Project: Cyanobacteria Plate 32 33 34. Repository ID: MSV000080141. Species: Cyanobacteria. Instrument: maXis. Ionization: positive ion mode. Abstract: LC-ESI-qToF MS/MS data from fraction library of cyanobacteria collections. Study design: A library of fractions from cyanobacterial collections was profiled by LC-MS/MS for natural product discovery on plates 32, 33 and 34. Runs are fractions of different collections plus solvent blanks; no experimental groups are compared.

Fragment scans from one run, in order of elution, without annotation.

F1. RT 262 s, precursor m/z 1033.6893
408.312 (3), 430.291 (7), 431.296 (3), 448.302 (4), 449.323 (5), 590.367 (22), 591.368 (11), 608.377 (100), 609.381 (30), 610.380 (9)

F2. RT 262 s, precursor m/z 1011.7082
155.106 (8), 183.174 (18), 293.249 (15), 408.311 (100), 409.314 (37), 410.317 (8), 426.321 (21), 427.323 (10), 568.382 (17), 586.393 (22)

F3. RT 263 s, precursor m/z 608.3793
183.063 (5), 333.241 (11), 430.294 (58), 431.296 (14), 437.288 (3), 449.324 (4), 493.315 (6), 590.366 (18), 591.369 (5), 608.379 (100)

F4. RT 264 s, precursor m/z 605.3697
333.241 (8), 408.311 (14), 430.295 (100), 431.296 (12), 448.303 (10), 449.325 (16), 493.312 (10), 525.833 (8), 590.367 (70), 591.369 (11)

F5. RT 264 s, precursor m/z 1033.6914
408.319 (7), 409.299 (5), 426.318 (7), 430.294 (6), 448.310 (5), 590.364 (27), 591.370 (7), 608.377 (100), 609.381 (49), 610.382 (9)

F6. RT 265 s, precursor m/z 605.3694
333.242 (8), 408.312 (11), 430.294 (100), 431.297 (14), 448.305 (9), 449.323 (20), 493.314 (12), 525.831 (6), 590.368 (73), 591.372 (12)

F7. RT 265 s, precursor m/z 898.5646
293.246 (11), 408.312 (100), 409.312 (31), 426.323 (21), 568.382 (11), 586.392 (8), 605.870 (8), 608.378 (10), 624.341 (47), 625.347 (23)

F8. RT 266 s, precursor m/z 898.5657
183.174 (6), 293.249 (11), 408.311 (100), 409.316 (27), 426.319 (10), 586.392 (11), 605.364 (10), 608.380 (8), 624.343 (42), 625.345 (10)

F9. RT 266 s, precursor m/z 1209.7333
370.109 (6), 408.312 (7), 606.336 (10), 608.374 (9), 624.350 (100), 625.351 (32), 626.355 (10), 630.357 (10), 641.321 (5), 1209.740 (7)

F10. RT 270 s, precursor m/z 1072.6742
408.312 (10), 409.312 (9), 430.295 (7), 449.318 (7), 590.368 (20), 591.369 (10), 608.378 (100), 609.382 (40), 610.378 (8), 611.217 (6)

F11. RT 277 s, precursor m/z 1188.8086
408.311 (81), 409.315 (29), 426.317 (7), 586.394 (25), 587.398 (21), 590.362 (14), 591.367 (12), 608.378 (100), 609.377 (22), 610.385 (6)

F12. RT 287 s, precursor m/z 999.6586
293.248 (7), 294.251 (3), 311.258 (10), 312.260 (4), 351.249 (2), 449.324 (25), 450.327 (8), 511.326 (100), 512.328 (32), 513.329 (5)

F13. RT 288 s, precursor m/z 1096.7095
408.310 (22), 409.315 (8), 539.284 (6), 586.397 (11), 587.397 (8), 590.365 (25), 591.369 (10), 608.376 (100), 609.381 (43), 610.382 (10)

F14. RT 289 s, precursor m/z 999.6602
293.248 (11), 294.251 (4), 311.259 (13), 312.263 (7), 351.251 (2), 449.325 (42), 450.327 (11), 511.327 (100), 512.328 (42), 513.331 (6)

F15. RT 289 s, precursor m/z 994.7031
183.174 (15), 247.242 (13), 275.238 (12), 293.249 (77), 294.251 (17), 311.259 (100), 312.261 (23), 449.325 (23), 506.369 (20), 511.325 (72)

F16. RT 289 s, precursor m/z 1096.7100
408.310 (20), 409.313 (15), 511.321 (4), 586.395 (8), 587.399 (5), 590.367 (22), 591.368 (7), 608.377 (100), 609.380 (39), 610.383 (10)

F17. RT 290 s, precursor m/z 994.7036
183.175 (19), 247.242 (17), 275.237 (13), 293.249 (88), 294.252 (21), 311.259 (100), 312.262 (18), 449.324 (28), 506.370 (15), 511.325 (75)

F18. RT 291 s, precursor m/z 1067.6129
183.175 (3), 294.252 (3), 311.259 (11), 312.263 (3), 449.325 (17), 450.326 (9), 511.324 (100), 512.329 (38), 513.331 (9), 579.279 (3)

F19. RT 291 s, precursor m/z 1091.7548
293.247 (10), 408.311 (100), 409.311 (25), 426.323 (12), 568.383 (11), 586.396 (47), 587.397 (29), 590.364 (12), 601.262 (17), 608.377 (48)

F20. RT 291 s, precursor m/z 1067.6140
293.249 (8), 294.247 (5), 311.258 (10), 351.248 (6), 449.324 (23), 449.384 (4), 450.327 (6), 511.324 (100), 512.326 (23), 579.275 (10)

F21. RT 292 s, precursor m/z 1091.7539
408.310 (100), 409.311 (29), 539.288 (20), 568.382 (12), 586.394 (50), 587.399 (13), 590.368 (17), 601.261 (22), 608.378 (76), 609.378 (11)

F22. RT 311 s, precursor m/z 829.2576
463.140 (19), 491.135 (28), 531.129 (19), 681.222 (22), 709.210 (32), 737.208 (100), 738.214 (32), 739.208 (46), 740.209 (17), 829.254 (23)

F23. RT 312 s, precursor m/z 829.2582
463.140 (34), 464.190 (97), 465.156 (31), 465.188 (38), 709.214 (50), 710.220 (50), 737.209 (100), 738.213 (74), 739.209 (47), 826.456 (50)

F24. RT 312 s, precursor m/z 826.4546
392.169 (18), 464.190 (100), 465.189 (40), 491.134 (10), 648.362 (10), 681.214 (11), 709.214 (18), 737.209 (61), 738.213 (15), 826.455 (50)

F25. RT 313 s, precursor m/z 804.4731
210.108 (9), 302.161 (21), 424.198 (25), 430.208 (9), 442.207 (31), 592.385 (20), 610.389 (12), 611.386 (9), 644.401 (100), 645.405 (43)

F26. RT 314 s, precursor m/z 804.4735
300.143 (19), 302.160 (35), 424.196 (29), 442.206 (25), 592.383 (22), 593.387 (12), 610.394 (25), 611.397 (13), 644.400 (100), 645.401 (44)

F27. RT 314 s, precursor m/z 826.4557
392.166 (11), 463.147 (6), 464.190 (100), 465.193 (30), 466.194 (6), 709.214 (9), 737.210 (16), 738.207 (6), 739.216 (4), 826.454 (39)

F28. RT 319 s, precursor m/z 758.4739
754.526 (6), 755.527 (4), 758.475 (100)

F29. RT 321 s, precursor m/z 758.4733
185.078 (2), 233.189 (3), 271.145 (2), 315.175 (2), 754.521 (6), 755.522 (3), 756.245 (2), 756.523 (2), 756.891 (2), 758.474 (100)

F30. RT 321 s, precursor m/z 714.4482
243.122 (2), 349.182 (1), 371.163 (6), 372.170 (3), 375.200 (2), 389.172 (2), 710.496 (4), 711.497 (2), 714.448 (100)

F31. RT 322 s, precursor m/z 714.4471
287.147 (1), 371.160 (6), 693.469 (1), 710.493 (3), 711.497 (2), 712.505 (1), 714.448 (100)

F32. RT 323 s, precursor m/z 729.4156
371.158 (6), 572.393 (7), 669.459 (5), 729.416 (100)

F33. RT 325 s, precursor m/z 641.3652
343.197 (5), 641.367 (100)

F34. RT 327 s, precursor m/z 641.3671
371.165 (6), 597.324 (6), 641.366 (100)

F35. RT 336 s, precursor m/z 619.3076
121.066 (20), 133.086 (31), 177.110 (20), 233.193 (45), 234.196 (26), 278.227 (25), 539.997 (27), 603.410 (100), 604.409 (49), 619.314 (41)

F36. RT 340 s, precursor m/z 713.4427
321.211 (8), 371.164 (20), 372.169 (14), 386.187 (6), 387.132 (7), 481.304 (5), 713.444 (100)

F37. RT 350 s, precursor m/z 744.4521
137.132 (21), 209.187 (14), 219.211 (14), 302.158 (34), 334.273 (17), 566.367 (100), 567.371 (36), 568.377 (12), 726.445 (28), 727.443 (12)

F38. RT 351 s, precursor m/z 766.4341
308.147 (17), 380.167 (20), 409.257 (11), 516.328 (11), 534.335 (11), 588.353 (13), 589.350 (10), 606.359 (44), 607.356 (14), 766.432 (100)

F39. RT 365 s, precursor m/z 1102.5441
241.133 (3), 244.133 (100), 245.136 (13), 411.150 (3), 585.302 (2), 641.291 (2), 859.418 (24), 860.418 (15), 861.416 (5), 1102.543 (13)

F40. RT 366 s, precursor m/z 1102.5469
244.134 (100), 245.136 (14), 246.142 (3), 411.150 (3), 585.308 (2), 859.421 (25), 860.421 (10), 861.419 (5), 862.422 (2), 1102.544 (14)

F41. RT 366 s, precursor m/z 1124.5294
385.183 (5), 1124.530 (100)

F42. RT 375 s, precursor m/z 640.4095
133.082 (24), 177.116 (13), 358.257 (19), 366.259 (20), 459.281 (50), 553.299 (19), 640.409 (100)

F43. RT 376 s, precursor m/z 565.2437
493.225 (9), 521.218 (18), 522.223 (11), 523.223 (8), 536.240 (8), 537.238 (11), 547.236 (17), 550.222 (30), 551.226 (8), 565.243 (100)

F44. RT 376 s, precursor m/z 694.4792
691.532 (14), 694.477 (100)

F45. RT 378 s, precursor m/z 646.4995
133.086 (16), 134.088 (6), 177.111 (14), 178.114 (7), 459.282 (61), 460.281 (25), 461.278 (9), 627.466 (13), 644.494 (100), 646.498 (13)

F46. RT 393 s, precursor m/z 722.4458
430.293 (25), 437.287 (16), 544.362 (15), 545.359 (10), 562.372 (27), 563.375 (11), 590.367 (21), 591.373 (8), 704.436 (9), 722.445 (100)

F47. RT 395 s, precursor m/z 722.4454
308.148 (9), 430.291 (24), 431.296 (16), 437.284 (10), 544.360 (23), 545.367 (9), 562.369 (34), 563.376 (11), 590.362 (12), 722.445 (100)

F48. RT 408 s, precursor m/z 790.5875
133.084 (38), 177.114 (14), 265.164 (6), 591.358 (12), 592.367 (4), 648.407 (5), 790.587 (100)

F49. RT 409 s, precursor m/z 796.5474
792.592 (6), 792.680 (4), 794.471 (7), 796.543 (100)

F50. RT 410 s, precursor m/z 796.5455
634.391 (6), 792.588 (8), 793.604 (6), 796.544 (100)

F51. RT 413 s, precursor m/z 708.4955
704.541 (3), 705.540 (3), 708.496 (100)

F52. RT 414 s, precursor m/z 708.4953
505.309 (2), 704.549 (3), 705.549 (2), 706.483 (2), 708.495 (100)

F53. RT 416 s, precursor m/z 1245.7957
381.165 (2), 412.231 (1), 594.400 (13), 595.402 (5), 596.406 (2), 634.393 (100), 635.396 (43), 636.398 (13), 637.395 (3), 1245.785 (2)

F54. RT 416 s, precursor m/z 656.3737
133.086 (39), 177.112 (15), 221.139 (8), 415.257 (5), 459.281 (100), 460.283 (17), 470.284 (10), 641.483 (8), 642.489 (5), 656.375 (11)

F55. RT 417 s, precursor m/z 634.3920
308.147 (22), 324.141 (10), 380.168 (21), 430.292 (17), 431.294 (5), 544.358 (12), 545.362 (5), 562.370 (9), 616.383 (6), 634.392 (100)

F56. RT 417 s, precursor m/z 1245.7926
594.394 (11), 595.404 (6), 613.423 (2), 634.392 (100), 635.394 (31), 636.390 (4), 637.399 (2), 1245.796 (4)

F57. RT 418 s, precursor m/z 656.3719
133.085 (52), 177.113 (17), 221.137 (12), 265.169 (8), 353.226 (7), 459.280 (100), 460.281 (35), 461.287 (8), 470.291 (7), 641.481 (17)

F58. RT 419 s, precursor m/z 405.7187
143.066 (9), 210.043 (11), 228.055 (9), 290.107 (8), 325.682 (100), 326.183 (36), 326.688 (11), 327.186 (9), 344.145 (7), 405.722 (10)

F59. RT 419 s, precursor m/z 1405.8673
594.398 (13), 595.401 (11), 596.402 (4), 634.390 (10), 635.394 (4), 754.471 (4), 772.483 (9), 794.464 (100), 795.467 (52), 796.469 (12)

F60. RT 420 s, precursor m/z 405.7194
210.041 (11), 228.053 (20), 307.669 (12), 316.678 (17), 322.129 (13), 325.682 (100), 326.181 (53), 326.685 (13), 362.164 (12), 405.719 (28)
